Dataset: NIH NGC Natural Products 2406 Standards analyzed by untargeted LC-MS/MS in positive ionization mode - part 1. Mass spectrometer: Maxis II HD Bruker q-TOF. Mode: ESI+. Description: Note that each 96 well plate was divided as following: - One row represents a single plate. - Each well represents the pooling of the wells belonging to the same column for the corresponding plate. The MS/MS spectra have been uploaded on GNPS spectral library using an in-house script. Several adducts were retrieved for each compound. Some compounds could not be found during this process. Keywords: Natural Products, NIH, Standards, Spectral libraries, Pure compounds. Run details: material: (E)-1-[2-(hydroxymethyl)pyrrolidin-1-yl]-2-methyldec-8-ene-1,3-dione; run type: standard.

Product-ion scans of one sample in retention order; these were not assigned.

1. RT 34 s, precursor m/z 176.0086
76.995	18
79.021	3
86.003	39
86.994	17
95.009	100
96.013	6
102.948	4
104.013	51
109.978	5
116.004	30
116.128	5
125.010	34
134.977	3
137.000	7
146.007	24

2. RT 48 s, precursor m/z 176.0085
76.997	14
86.003	23
87.087	8
95.009	100
95.992	7
97.972	10
97.996	6
104.014	58
107.003	6
109.998	7
110.104	3
116.004	41
117.003	8
118.946	8
125.011	6
133.152	5
137.001	11
146.006	14
152.986	6

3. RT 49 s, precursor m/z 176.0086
76.999	10
77.986	12
86.003	48
87.928	7
90.064	5
94.938	19
95.009	100
95.030	13
95.128	15
95.999	32
102.947	6
103.901	6
104.012	78
104.078	6
116.005	74
119.003	9
120.123	10
125.008	47
137.006	15
145.993	13
146.006	15
172.982	6

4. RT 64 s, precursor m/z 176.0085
86.004	17
86.996	15
93.921	7
95.010	100
95.997	13
96.013	7
97.000	9
104.014	25
107.000	4
109.987	5
116.008	14
120.963	3
125.012	18
146.009	40
150.008	3

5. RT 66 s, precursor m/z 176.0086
77.988	6
82.009	5
86.007	16
92.087	5
92.948	5
95.009	100
96.014	15
104.015	58
116.004	35
120.003	6
125.010	23
146.010	17

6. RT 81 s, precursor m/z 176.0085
76.996	6
86.005	30
88.997	10
95.009	100
95.997	10
96.996	9
98.985	5
104.013	39
105.019	9
107.005	8
116.007	24
116.103	7
118.120	4
136.997	3
146.007	14

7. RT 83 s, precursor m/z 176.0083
74.976	4
78.997	6
85.024	8
86.003	24
86.026	4
86.994	18
94.947	5
95.010	100
96.000	14
96.101	4
97.000	6
102.951	5
104.015	10
109.989	6
116.006	54
117.001	6
118.992	6
125.007	5
146.007	14

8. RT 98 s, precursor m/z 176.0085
76.998	5
77.075	5
84.934	5
86.003	21
86.993	18
88.999	5
95.009	100
95.033	4
95.998	13
97.993	6
100.982	4
104.014	32
105.012	5
106.999	14
107.989	4
108.012	5
116.005	19
116.102	4
125.011	8
137.004	12
152.991	6
160.113	4

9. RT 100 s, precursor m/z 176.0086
76.997	7
77.989	6
86.003	52
86.995	29
95.008	100
95.998	7
97.005	6
99.987	5
104.013	56
107.001	13
107.991	10
116.006	64
118.944	6
123.016	3
125.010	15
136.998	9
138.900	2
146.009	5

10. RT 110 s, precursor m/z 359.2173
95.046	10
97.065	18
97.103	11
109.101	45
111.081	24
123.077	8
124.078	14
149.062	10
151.108	8
157.072	10
183.120	11
189.097	24
198.075	9
211.113	18
215.153	11
230.126	8
246.110	11
247.103	9
262.125	9
264.161	8
306.172	100
325.186	10

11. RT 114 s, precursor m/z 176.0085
76.998	6
77.986	6
85.990	7
86.007	10
86.976	11
87.002	6
88.001	5
95.009	100
96.001	13
98.982	7
99.917	3
102.956	4
103.057	6
104.014	87
107.001	14
111.001	6
116.007	44
118.948	4
125.011	16
146.002	6
152.988	3

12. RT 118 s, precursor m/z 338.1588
79.019	7
93.068	8
98.032	7
101.949	11
105.076	9
123.081	17
125.061	100
126.058	5
137.096	12
152.072	15
156.065	6
159.091	5
173.069	10
174.101	8
175.079	16
180.064	6
183.100	34
203.070	7
261.113	6
320.149	11
338.159	3

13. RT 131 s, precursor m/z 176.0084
69.973	5
76.999	15
86.003	25
86.995	8
95.009	100
95.999	9
104.015	40
105.860	3
105.910	4
106.998	4
108.995	3
109.024	2
109.991	4
116.006	23
116.991	4
117.873	4
117.997	3
125.010	9
136.958	3
138.979	5
146.008	19
154.970	3

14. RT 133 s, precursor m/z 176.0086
76.977	4
76.996	8
86.005	30
86.053	4
86.995	14
87.998	4
95.009	100
95.999	18
99.006	4
102.952	3
103.974	3
104.015	71
107.008	7
108.009	4
109.987	4
116.005	22
116.997	3
117.997	3
125.010	11
146.007	10
151.975	2

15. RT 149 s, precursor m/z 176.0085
72.992	7
76.999	20
77.990	8
86.004	57
87.919	4
89.987	6
94.989	10
95.009	100
96.000	16
104.016	46
105.019	5
107.000	9
107.991	6
116.006	18
118.947	7
124.985	5
125.011	15
134.982	5
137.155	5
146.010	10
153.995	4
154.997	6

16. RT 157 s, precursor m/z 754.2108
109.029	6
131.048	6
137.023	15
160.051	6
163.037	5
165.053	5
171.043	12
191.033	6
197.060	9
225.054	7
252.080	5
263.074	11
277.082	7
305.083	14
323.089	24
333.071	14
334.081	6
351.086	41
352.106	6
369.100	14
386.126	100
387.129	20

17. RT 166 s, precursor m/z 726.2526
85.027	32
131.050	14
159.044	47
160.051	15
171.042	26
187.043	13
211.039	11
225.058	22
235.072	11
247.078	43
249.092	17
253.085	24
273.092	18
291.102	54
301.093	13
319.100	100
320.102	19
337.108	72
338.107	13
355.117	10
372.147	68
373.147	26

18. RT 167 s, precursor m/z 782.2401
137.023	9
159.044	8
171.046	19
177.054	6
197.060	9
206.059	9
235.077	10
249.089	8
251.072	27
263.073	12
277.088	17
279.067	9
287.072	5
305.081	37
333.074	24
334.078	6
337.107	19
365.103	100
366.106	20
383.115	19
400.140	81
401.146	14

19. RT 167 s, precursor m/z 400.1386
125.063	18
131.050	20
137.023	23
159.039	12
160.051	18
161.058	13
163.040	15
171.046	34
197.067	15
223.075	14
227.069	13
235.076	35
251.071	61
252.068	12
263.069	14
277.084	12
279.058	13
291.070	12
305.087	49
333.075	15
365.104	100
366.104	17

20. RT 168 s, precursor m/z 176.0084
74.976	6
76.996	11
77.990	6
86.003	51
86.992	16
87.068	4
87.996	11
88.988	7
95.008	100
95.077	5
97.004	17
99.007	7
104.011	26
105.025	9
107.001	5
107.124	6
116.006	60
124.991	8
125.009	36
135.997	8
146.005	11
152.990	5

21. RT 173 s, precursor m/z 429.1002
79.020	100
79.052	6
114.995	7
131.078	11
135.042	4
140.074	6
205.091	22
230.026	5
237.007	8
238.016	9
251.023	4
287.012	6
287.215	9
305.067	6
306.086	5
345.834	8

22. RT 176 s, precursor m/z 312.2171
79.056	9
82.059	4
100.076	25
105.070	5
108.081	7
114.089	5
121.071	8
122.098	4
124.111	10
125.060	4
136.079	5
138.090	14
150.092	4
162.172	7
181.130	6
194.154	5
196.172	4
206.195	8
233.183	8
234.182	9
280.192	41
312.222	100

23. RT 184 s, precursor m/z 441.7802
84.082	5
102.090	9
138.023	4
140.106	20
141.110	5
156.033	13
174.044	10
175.047	4
176.066	9
192.051	4
194.047	5
194.074	5
214.079	4
229.111	7
230.069	9
248.074	4
264.199	16
301.182	100
301.682	20
302.181	6
320.154	8
338.162	12

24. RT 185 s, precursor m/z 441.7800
81.072	6
84.083	7
110.974	6
138.024	8
140.109	23
156.032	22
158.049	19
174.042	16
176.059	24
192.058	9
200.059	6
204.246	6
212.069	12
229.112	19
248.075	6
264.196	9
301.179	100
301.683	18
308.157	9
310.186	16
320.158	10
338.170	18

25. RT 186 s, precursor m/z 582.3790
84.079	7
140.107	18
156.032	8
176.067	5
192.058	10
211.103	15
240.099	5
248.076	6
252.131	8
264.170	5
264.198	6
265.199	5
301.182	80
301.683	44
302.180	13
304.190	100
310.202	5
311.688	5
320.162	5
338.161	21
441.789	15
442.290	9

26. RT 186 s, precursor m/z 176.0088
76.997	4
78.082	3
86.002	34
86.993	14
95.009	100
95.050	4
95.975	6
95.996	9
104.013	24
106.998	3
108.997	4
109.985	10
116.008	21
118.948	3
119.945	3
125.010	12
138.975	3
146.006	15
156.997	3

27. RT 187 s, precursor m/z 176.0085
76.998	7
86.002	29
86.993	17
93.089	3
95.009	100
95.998	10
104.014	45
106.999	12
108.995	14
116.006	42
116.995	4
125.010	18
129.006	6
138.995	7
146.006	8

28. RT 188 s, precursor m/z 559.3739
100.074	6
102.094	16
124.084	11
126.054	11
126.088	7
156.101	8
180.983	9
196.027	7
225.079	11
235.044	11
247.100	9
271.134	7
280.192	100
284.192	6
304.196	9
315.189	8
333.024	7
360.243	9
371.156	8
407.058	9
414.125	6
443.190	8

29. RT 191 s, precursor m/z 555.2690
123.059	5
205.103	6
205.163	6
212.234	6
215.069	4
253.895	6
259.075	6
327.089	7
362.701	5
365.653	5
381.158	5
383.700	8
385.076	5
402.212	5
412.710	5
445.714	5
477.238	5
537.758	9
546.248	15
546.766	13
547.258	7
555.272	100

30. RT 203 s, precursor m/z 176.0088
77.985	7
78.993	7
79.018	14
85.055	9
86.003	41
86.994	7
95.008	100
96.006	12
99.113	4
102.952	4
104.015	44
106.998	6
109.988	7
116.008	22
117.844	2
117.915	5
125.009	28
126.009	7
146.008	13
152.989	4

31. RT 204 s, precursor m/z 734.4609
83.085	1
107.047	3
111.044	2
123.044	69
124.045	2
137.067	6
138.062	2
164.073	1
165.088	2
169.104	2
237.143	2
249.193	2
250.182	2
289.169	2
341.036	2
358.377	1
359.223	100
360.227	17
361.227	2
407.211	1
411.252	2
412.264	1

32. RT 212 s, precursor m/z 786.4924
123.044	73
124.047	5
137.060	4
149.060	4
163.075	3
315.235	1
385.239	100
386.243	17
387.243	2

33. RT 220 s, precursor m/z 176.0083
77.988	8
80.011	10
85.984	4
86.005	25
86.993	26
87.039	8
95.009	100
95.093	7
96.005	8
103.924	6
104.015	83
107.988	6
108.009	7
113.018	5
116.006	39
116.993	10
120.963	5
125.009	8
126.008	8
146.007	5

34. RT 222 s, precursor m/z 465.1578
143.084	2
153.070	2
154.077	2
159.044	2
171.080	5
175.039	41
176.042	4
181.066	4
185.059	2
187.039	3
189.055	2
199.039	2
199.075	8
215.069	3
217.085	10
227.071	70
228.073	8
229.087	4
245.081	100
246.084	11
287.092	46
288.096	5

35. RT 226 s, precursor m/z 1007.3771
187.037	1
251.071	2
351.122	100
352.125	16
353.135	13

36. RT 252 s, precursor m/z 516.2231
83.047	6
121.061	2
159.044	1
167.106	6
175.038	12
176.040	1
188.012	4
188.051	1
203.036	9
215.035	2
216.041	3
231.029	100
232.033	7
233.043	6
234.047	1
242.059	3
258.079	1
299.094	14
300.096	5
317.101	2
399.144	12
400.147	3

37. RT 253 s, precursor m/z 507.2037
79.019	2
83.049	6
85.064	3
143.085	3
153.072	2
175.038	22
176.043	3
181.066	2
185.059	2
187.036	2
199.037	2
199.077	5
203.035	2
217.087	6
227.071	59
228.076	13
245.081	100
246.084	10
327.125	26
328.127	6
329.139	55
330.141	10

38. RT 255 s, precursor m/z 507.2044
83.046	62
107.866	9
128.068	8
141.071	11
149.024	8
171.080	9
175.040	44
190.060	7
195.082	7
199.033	8
199.069	10
215.834	7
217.088	8
226.984	7
227.071	92
228.078	12
245.080	92
246.091	25
327.082	13
327.123	100
328.120	23
329.139	84

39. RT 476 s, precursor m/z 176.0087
72.992	1
76.952	1
76.997	6
78.014	1
80.892	1
86.003	24
86.045	1
86.994	7
88.090	1
95.009	100
96.002	8
103.985	1
104.015	33
107.002	3
116.006	34
116.998	1
118.000	3
118.992	1
125.012	16
129.013	1
137.007	1
146.006	6

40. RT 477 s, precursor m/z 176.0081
76.999	8
77.977	4
78.001	2
86.003	34
86.993	13
87.996	2
95.009	100
95.105	3
95.999	13
97.008	3
97.989	2
102.952	2
104.014	60
106.999	5
113.937	2
116.005	61
117.000	8
125.011	27
126.009	3
134.974	3
137.004	6
146.009	10

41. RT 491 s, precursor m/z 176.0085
74.974	2
77.983	5
80.020	2
86.003	24
86.993	13
88.006	3
95.009	100
95.100	2
95.119	2
96.001	7
96.997	3
97.994	4
104.013	39
105.010	4
106.999	6
110.982	3
116.007	29
116.992	2
118.992	2
125.007	6
146.005	10
147.009	3

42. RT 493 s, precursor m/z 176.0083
72.986	3
76.997	7
78.994	4
79.024	5
86.003	45
86.991	19
94.971	3
95.009	100
95.998	19
99.007	3
102.949	2
104.014	82
105.011	5
107.002	11
108.113	2
116.005	32
116.969	2
118.003	3
118.950	4
125.009	12
137.005	3
146.006	13

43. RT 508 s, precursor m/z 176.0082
76.996	10
86.002	14
86.990	11
95.009	100
95.062	3
95.097	3
98.002	3
99.002	4
100.976	4
104.014	21
116.005	14
116.965	4
118.992	2
119.922	2
125.007	3
146.007	14

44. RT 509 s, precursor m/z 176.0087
86.004	32
86.989	7
87.986	2
95.009	100
95.997	1
97.003	4
100.983	4
102.955	3
104.016	51
106.999	4
108.990	2
116.006	26
137.001	2
146.002	6
146.176	5
